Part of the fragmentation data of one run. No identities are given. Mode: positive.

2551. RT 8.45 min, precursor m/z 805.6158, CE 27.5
# dominant (over 60%)
184.074
# minor (5 to 25%)
91.950
# trace (up to 5%)
86.097

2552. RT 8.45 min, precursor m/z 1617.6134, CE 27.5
# dominant (over 60%)
184.074
# minor (5 to 25%)
185.078 186.078
# trace (up to 5%)
125.000 645.491

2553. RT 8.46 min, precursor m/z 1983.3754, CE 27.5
# dominant (over 60%)
184.074
# minor (5 to 25%)
192.740 198.090 259.481 453.663 478.330 501.282 550.335 559.199 1926.698

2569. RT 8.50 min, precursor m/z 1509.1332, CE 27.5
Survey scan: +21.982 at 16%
# dominant (over 60%)
184.074
# trace (up to 5%)
125.000

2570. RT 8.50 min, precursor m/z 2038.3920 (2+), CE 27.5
# dominant (over 60%)
645.487 769.480 828.554
# major (25 to 60%)
646.490 829.557
# minor (5 to 25%)
623.509 647.497 770.483 771.484
# trace (up to 5%)
441.238 513.238 624.508 830.566 1634.099

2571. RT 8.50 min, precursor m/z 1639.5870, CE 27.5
# dominant (over 60%)
184.074
# minor (5 to 25%)
185.077
# trace (up to 5%)
125.000

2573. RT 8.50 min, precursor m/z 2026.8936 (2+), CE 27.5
# dominant (over 60%)
645.487 769.478 828.552
# major (25 to 60%)
646.491 770.482 829.555
# minor (5 to 25%)
550.323 621.488 623.504 666.487 671.496 806.570 807.571 2156.973 2374.948
# trace (up to 5%)
284.971 305.058 310.777

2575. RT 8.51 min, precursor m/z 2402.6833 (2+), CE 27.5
# dominant (over 60%)
645.487 769.478 828.555
# major (25 to 60%)
646.491 666.478 671.506 829.553
# minor (5 to 25%)
386.591 465.820 467.445 528.408 542.494 586.232 667.490 725.561 726.562 770.483 795.499 796.498 854.572 1523.779 1831.784 2301.834 2649.396 2914.604 3658.165 3757.542 3859.600

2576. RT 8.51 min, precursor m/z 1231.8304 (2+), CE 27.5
# dominant (over 60%)
645.488
# major (25 to 60%)
646.491 769.477 828.555
# minor (5 to 25%)
623.506 770.480 829.565
# trace (up to 5%)
285.285 341.964 513.239 624.506 1694.325

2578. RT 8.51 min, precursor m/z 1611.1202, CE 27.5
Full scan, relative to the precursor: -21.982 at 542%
# dominant (over 60%)
184.074
# minor (5 to 25%)
645.489
# trace (up to 5%)
124.999 146.982 198.090 621.489 646.495 806.573

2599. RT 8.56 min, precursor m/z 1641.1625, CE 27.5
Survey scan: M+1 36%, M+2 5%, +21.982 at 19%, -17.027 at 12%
# dominant (over 60%)
184.074
# minor (5 to 25%)
185.077
# trace (up to 5%)
125.000 186.079 198.090

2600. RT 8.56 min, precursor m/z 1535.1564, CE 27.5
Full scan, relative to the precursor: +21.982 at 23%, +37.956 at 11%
# dominant (over 60%)
184.074
# trace (up to 5%)
125.000 146.982 185.078

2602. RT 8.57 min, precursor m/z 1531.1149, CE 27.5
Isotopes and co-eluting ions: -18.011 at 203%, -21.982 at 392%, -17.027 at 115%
# dominant (over 60%)
542.493 645.488 666.486
# major (25 to 60%)
146.982 725.558
# minor (5 to 25%)
184.074 198.091 623.500 769.477 828.556
# trace (up to 5%)
177.918 182.910 209.906 448.663 543.493 666.376 1131.966

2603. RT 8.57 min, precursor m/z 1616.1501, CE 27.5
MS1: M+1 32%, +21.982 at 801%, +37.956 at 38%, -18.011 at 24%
# dominant (over 60%)
184.074
# minor (5 to 25%)
185.077
# trace (up to 5%)
125.000 186.079

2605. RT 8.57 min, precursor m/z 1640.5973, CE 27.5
# dominant (over 60%)
184.074
# minor (5 to 25%)
185.077
# trace (up to 5%)
125.000

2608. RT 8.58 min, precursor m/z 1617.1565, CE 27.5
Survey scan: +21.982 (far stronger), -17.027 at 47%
# dominant (over 60%)
184.074
# minor (5 to 25%)
185.077 186.078 645.490
# trace (up to 5%)
125.000 146.982 198.090 301.649 433.810 450.991 455.303 520.777 542.500 613.815 646.497 671.513 834.294

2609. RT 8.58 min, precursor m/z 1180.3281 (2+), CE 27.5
# dominant (over 60%)
542.492 645.488 666.486
# major (25 to 60%)
725.559 769.478 828.557
# minor (5 to 25%)
198.091 356.828 367.890 411.245 446.591 530.709 543.500 623.507 646.495 667.492 701.580 770.488 793.597 829.562 2106.056
# trace (up to 5%)
177.712

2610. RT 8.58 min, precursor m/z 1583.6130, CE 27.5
# dominant (over 60%)
184.074 542.492 645.486
# major (25 to 60%)
146.982 646.491 666.487 769.483 828.556
# minor (5 to 25%)
149.510 182.570 198.090 242.311 242.604 543.499 565.470 577.571 623.511 645.573 667.492 725.566 735.345 829.556 1184.849
# trace (up to 5%)
113.462

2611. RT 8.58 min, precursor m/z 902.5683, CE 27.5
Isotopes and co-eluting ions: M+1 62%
# dominant (over 60%)
91.952
# major (25 to 60%)
89.060
# minor (5 to 25%)
108.138 177.933 192.001 309.282 326.748 438.021 591.442

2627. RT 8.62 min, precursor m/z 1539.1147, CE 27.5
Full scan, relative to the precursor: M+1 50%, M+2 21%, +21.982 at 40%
# dominant (over 60%)
184.074
# minor (5 to 25%)
185.077
# trace (up to 5%)
125.000

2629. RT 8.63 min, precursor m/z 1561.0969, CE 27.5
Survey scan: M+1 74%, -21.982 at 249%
# dominant (over 60%)
146.982 184.074 645.488 646.491
# major (25 to 60%)
545.455 571.471 572.475 671.506 672.507 695.469 754.547
# minor (5 to 25%)
198.089 523.475 542.497 546.464 549.488 577.564 647.415 666.493 728.523 755.539 769.483 770.492 796.501 828.559 829.554 1096.353 1121.578

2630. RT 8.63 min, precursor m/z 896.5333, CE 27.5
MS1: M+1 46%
# dominant (over 60%)
645.487
# major (25 to 60%)
86.097 146.982 769.482
# minor (5 to 25%)
91.948 91.954 623.505 828.552
# trace (up to 5%)
200.117 272.806 577.569

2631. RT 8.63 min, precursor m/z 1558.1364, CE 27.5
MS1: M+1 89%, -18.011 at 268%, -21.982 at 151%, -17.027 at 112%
# dominant (over 60%)
542.493
# major (25 to 60%)
146.982 184.074 543.496 577.565 666.483 667.491 671.503 672.509 701.562
# minor (5 to 25%)
115.977 124.877 163.959 198.089 208.275 285.449 588.165 725.562 795.498 1085.390 1259.659

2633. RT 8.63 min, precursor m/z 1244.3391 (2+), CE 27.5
# dominant (over 60%)
645.488 671.502
# major (25 to 60%)
769.476 795.498 828.558
# minor (5 to 25%)
233.083 242.298 292.964 405.083 577.568 623.504 646.493 672.510 701.563 796.502 829.568 854.576 1302.948 1422.830 2145.866

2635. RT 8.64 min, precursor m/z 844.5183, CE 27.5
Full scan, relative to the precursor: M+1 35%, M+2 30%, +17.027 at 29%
# dominant (over 60%)
86.097 162.956 184.074
# major (25 to 60%)
91.950
# minor (5 to 25%)
95.879 250.257 460.348 537.710 548.042

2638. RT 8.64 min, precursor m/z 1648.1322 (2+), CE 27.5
# dominant (over 60%)
645.488
# major (25 to 60%)
577.564 646.492 671.505 769.486 828.555
# minor (5 to 25%)
273.749 284.138 372.199 505.085 672.502 701.562 761.617 770.485 1250.416 1372.044 1778.237

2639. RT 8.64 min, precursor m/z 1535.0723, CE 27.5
# dominant (over 60%)
184.074
# minor (5 to 25%)
146.982 645.484 646.487
# trace (up to 5%)
125.001 198.090 523.475 545.453 669.445 728.525 769.482 770.476 828.542

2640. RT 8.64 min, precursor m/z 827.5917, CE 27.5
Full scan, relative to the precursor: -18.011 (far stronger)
# dominant (over 60%)
184.074
# minor (5 to 25%)
86.097 91.950 146.983 185.078 644.540
# trace (up to 5%)
103.889 151.069 192.938 243.218 296.688 309.281 581.123 607.477 645.486

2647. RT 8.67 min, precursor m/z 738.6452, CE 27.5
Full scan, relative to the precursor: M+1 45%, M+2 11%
# dominant (over 60%)
184.074
# trace (up to 5%)
86.097

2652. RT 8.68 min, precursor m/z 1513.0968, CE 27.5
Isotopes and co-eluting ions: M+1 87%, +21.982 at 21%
# dominant (over 60%)
184.074
# trace (up to 5%)
125.000 146.982 185.078 542.491 701.554

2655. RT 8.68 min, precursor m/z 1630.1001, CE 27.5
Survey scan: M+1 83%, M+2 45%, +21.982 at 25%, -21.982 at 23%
# dominant (over 60%)
184.074
# minor (5 to 25%)
146.982 645.489 646.483 711.598 773.278 1460.685 1478.075
# trace (up to 5%)
136.666 146.992 154.191 154.203 167.226

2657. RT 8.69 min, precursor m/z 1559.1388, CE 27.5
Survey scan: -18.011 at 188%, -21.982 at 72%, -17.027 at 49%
# dominant (over 60%)
184.074
# major (25 to 60%)
146.982 542.495 577.563 645.493 671.503
# minor (5 to 25%)
142.210 186.338 260.451 281.794 306.763 369.385 423.716 437.891 578.571 672.504 692.503 701.560 1028.152 1237.855

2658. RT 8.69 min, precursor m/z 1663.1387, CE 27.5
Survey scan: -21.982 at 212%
# dominant (over 60%)
146.982 184.073 645.489 646.494 671.504
# major (25 to 60%)
224.604 357.769 479.753 605.177 647.501 673.508 1153.156 1217.451
# minor (5 to 25%)
152.158 205.002 205.343

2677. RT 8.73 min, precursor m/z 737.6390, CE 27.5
# dominant (over 60%)
184.074
# trace (up to 5%)
86.097

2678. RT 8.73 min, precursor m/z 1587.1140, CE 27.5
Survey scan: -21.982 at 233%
# dominant (over 60%)
146.982 621.488 622.493
# major (25 to 60%)
184.074 671.503 745.479
# minor (5 to 25%)
198.090 313.277 549.491 571.473 572.479 599.508 600.514 645.492 672.504 695.468 696.462 746.481 754.545 795.500 796.502 804.558 805.564 1533.191
# trace (up to 5%)
489.237 490.102 577.569 854.556

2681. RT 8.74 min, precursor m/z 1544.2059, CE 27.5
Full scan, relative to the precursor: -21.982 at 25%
# dominant (over 60%)
184.074
# minor (5 to 25%)
146.982 185.077 577.561 578.571 621.489 622.493 701.560 702.558 806.568 1036.345
# trace (up to 5%)
119.697 125.591 128.005 175.931 189.359 216.786 354.555 553.116 623.491

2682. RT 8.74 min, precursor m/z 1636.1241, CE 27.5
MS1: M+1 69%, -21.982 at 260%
# dominant (over 60%)
621.487 671.504
# major (25 to 60%)
146.981 745.483 795.496 804.554
# minor (5 to 25%)
121.706 132.146 134.687 158.857 159.446 174.287 182.090 184.074 304.010 313.275 599.510 913.256 1003.036

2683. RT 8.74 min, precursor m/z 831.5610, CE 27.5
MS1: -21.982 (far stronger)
# dominant (over 60%)
184.074
# minor (5 to 25%)
86.097 91.952 146.982 648.505
# trace (up to 5%)
151.022 185.078 212.880 212.900 378.341 438.208 477.326 647.494 650.238

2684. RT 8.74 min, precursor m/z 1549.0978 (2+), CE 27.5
# dominant (over 60%)
621.490 754.539 804.548
# major (25 to 60%)
571.474 622.490 645.487 695.469 745.482 769.482 805.559 828.560
# minor (5 to 25%)
233.182 263.301 323.878 324.507 333.370 341.800 456.492 549.485 651.266 663.216 746.481 755.543 2628.432 3029.735

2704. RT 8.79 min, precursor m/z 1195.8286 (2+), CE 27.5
# dominant (over 60%)
621.487
# major (25 to 60%)
622.492 745.480 804.553
# minor (5 to 25%)
599.508 746.482 805.558
# trace (up to 5%)
313.276 436.540 489.242 547.680 600.510 641.493 689.970 896.151 1653.409 2016.275 2330.933

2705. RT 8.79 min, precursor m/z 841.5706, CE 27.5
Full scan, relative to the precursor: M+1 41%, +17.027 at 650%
# dominant (over 60%)
91.950
# major (25 to 60%)
89.060 184.074 249.202 284.738

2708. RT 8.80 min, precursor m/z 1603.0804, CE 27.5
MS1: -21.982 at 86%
# dominant (over 60%)
184.074
# minor (5 to 25%)
160.161 165.655 185.078 551.776 1002.907 1484.117
# trace (up to 5%)
132.775 138.187

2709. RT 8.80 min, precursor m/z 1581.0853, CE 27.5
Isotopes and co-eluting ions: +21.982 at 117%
# dominant (over 60%)
184.074
# minor (5 to 25%)
185.077 194.742 211.705 331.422 414.255 443.136 464.714 613.319 910.764 1017.723
# trace (up to 5%)
121.912 168.102

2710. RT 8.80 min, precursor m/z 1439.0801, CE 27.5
# dominant (over 60%)
184.074
# minor (5 to 25%)
247.314 394.039 703.789 706.050 889.814 1305.338

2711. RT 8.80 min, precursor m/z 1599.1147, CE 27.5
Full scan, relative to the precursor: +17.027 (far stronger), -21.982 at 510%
# dominant (over 60%)
184.074 621.489
# major (25 to 60%)
168.569 207.425 209.819 234.454 259.232 330.107 374.381 417.669 596.929 695.405 1084.103 1362.352
# minor (5 to 25%)
115.191 119.678 122.808 147.384

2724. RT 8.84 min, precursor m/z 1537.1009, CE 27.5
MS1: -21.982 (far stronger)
# dominant (over 60%)
184.074
# minor (5 to 25%)
106.705 146.982 169.962 262.835 333.984 549.483 571.467 572.470 621.485 622.490 695.886 1015.540
# trace (up to 5%)
114.239 216.014 279.266

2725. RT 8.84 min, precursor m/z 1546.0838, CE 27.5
# dominant (over 60%)
184.074
# minor (5 to 25%)
185.077
# trace (up to 5%)
125.000 782.573 783.576

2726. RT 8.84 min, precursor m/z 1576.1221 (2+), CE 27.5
# dominant (over 60%)
621.487 745.481 804.553
# major (25 to 60%)
622.491 746.483 782.572 805.557
# minor (5 to 25%)
478.333 526.329 599.507 783.577 1565.139
# trace (up to 5%)
256.412 292.046 313.275 479.330 489.242 490.239 508.529 527.335 600.512 627.009 747.492 796.588 806.565 1046.082 1564.146 1576.123

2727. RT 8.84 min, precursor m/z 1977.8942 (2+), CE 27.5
# dominant (over 60%)
621.487 745.481 804.554
# major (25 to 60%)
622.491 805.558
# minor (5 to 25%)
599.508 746.486
# trace (up to 5%)
313.275 489.241 796.583 806.563 1586.118 1587.106 2301.010 3250.930

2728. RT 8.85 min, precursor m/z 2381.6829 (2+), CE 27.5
# dominant (over 60%)
621.488 745.482 804.553
# major (25 to 60%)
805.553
# minor (5 to 25%)
599.507 622.496 647.508 746.489 771.504 796.593 830.570 946.636 1065.541 1100.394 1586.119 2581.546
# trace (up to 5%)
467.701

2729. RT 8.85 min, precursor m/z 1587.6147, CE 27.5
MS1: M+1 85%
# dominant (over 60%)
621.487 622.491
# major (25 to 60%)
146.982 184.074 745.478 746.483
# minor (5 to 25%)
198.089 313.275 599.506 600.507 623.490 804.555 805.556
# trace (up to 5%)
314.278 441.240 489.240 490.244

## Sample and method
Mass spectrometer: Thermo Q Exactive Orbitrap
Run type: pooled QC
Run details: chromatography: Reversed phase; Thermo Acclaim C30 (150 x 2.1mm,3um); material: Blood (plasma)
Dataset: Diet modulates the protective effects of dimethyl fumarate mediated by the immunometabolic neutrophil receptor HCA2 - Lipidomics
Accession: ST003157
